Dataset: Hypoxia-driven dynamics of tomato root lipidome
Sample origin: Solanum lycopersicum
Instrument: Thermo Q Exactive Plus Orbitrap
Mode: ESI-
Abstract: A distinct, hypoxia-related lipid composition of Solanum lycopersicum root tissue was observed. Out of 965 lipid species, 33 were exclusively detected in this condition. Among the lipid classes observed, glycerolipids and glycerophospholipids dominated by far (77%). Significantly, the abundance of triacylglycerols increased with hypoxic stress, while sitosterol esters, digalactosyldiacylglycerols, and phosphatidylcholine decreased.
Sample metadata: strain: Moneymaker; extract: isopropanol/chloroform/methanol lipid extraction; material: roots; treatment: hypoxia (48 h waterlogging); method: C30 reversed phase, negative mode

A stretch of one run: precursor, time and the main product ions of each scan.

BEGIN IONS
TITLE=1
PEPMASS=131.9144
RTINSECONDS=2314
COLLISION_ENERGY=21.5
99.9243 121
100.9321 59
115.9193 999
END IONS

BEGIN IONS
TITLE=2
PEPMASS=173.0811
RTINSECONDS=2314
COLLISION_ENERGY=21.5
61.0510 61
64.0917 64
99.9243 106
111.0804 534
115.9192 138
116.9270 103
121.9583 73
145.0349 74
173.0810 999
END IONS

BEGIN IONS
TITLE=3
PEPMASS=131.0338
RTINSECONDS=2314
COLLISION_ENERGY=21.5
63.0158 53
65.9310 53
87.0437 184
99.9244 559
113.9250 999
END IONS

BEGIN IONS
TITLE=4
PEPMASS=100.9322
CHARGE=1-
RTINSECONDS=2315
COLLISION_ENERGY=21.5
99.9243 308
100.8978 6
100.9033 5
100.9245 386
100.9321 999
100.9550 5
100.9632 5
END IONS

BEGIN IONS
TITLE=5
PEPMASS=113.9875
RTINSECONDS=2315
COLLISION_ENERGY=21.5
68.9942 999
69.9976 836
97.9299 930
113.9876 209
END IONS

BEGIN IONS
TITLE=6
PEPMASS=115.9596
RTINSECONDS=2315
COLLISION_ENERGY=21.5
70.6095 126
99.9243 999
END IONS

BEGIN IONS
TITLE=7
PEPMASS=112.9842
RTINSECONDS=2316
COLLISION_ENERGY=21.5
68.9942 999
112.9842 105
END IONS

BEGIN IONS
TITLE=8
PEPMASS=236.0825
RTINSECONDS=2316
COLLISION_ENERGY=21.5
91.9299 306
103.9186 206
112.0530 127
132.1720 116
161.8937 174
174.0087 216
176.0244 779
178.0403 999
203.9404 333
204.9394 427
236.0821 284
END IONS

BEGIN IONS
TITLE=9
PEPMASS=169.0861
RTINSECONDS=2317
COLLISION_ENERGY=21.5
67.9757 130
71.0486 136
122.9653 118
125.0960 999
126.9962 110
169.0863 363
END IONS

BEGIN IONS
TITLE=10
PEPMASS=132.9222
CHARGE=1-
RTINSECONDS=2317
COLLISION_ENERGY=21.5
69.9713 64
100.9321 75
115.9193 999
116.9193 47
132.9222 191
END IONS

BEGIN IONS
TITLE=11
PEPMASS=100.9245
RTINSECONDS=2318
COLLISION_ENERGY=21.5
71.0451 38
71.0493 25
83.9291 14
100.9245 999
END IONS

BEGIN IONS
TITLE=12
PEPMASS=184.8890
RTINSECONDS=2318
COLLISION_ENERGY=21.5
99.9245 104
140.8987 746
141.0909 235
156.8937 999
184.8888 259
END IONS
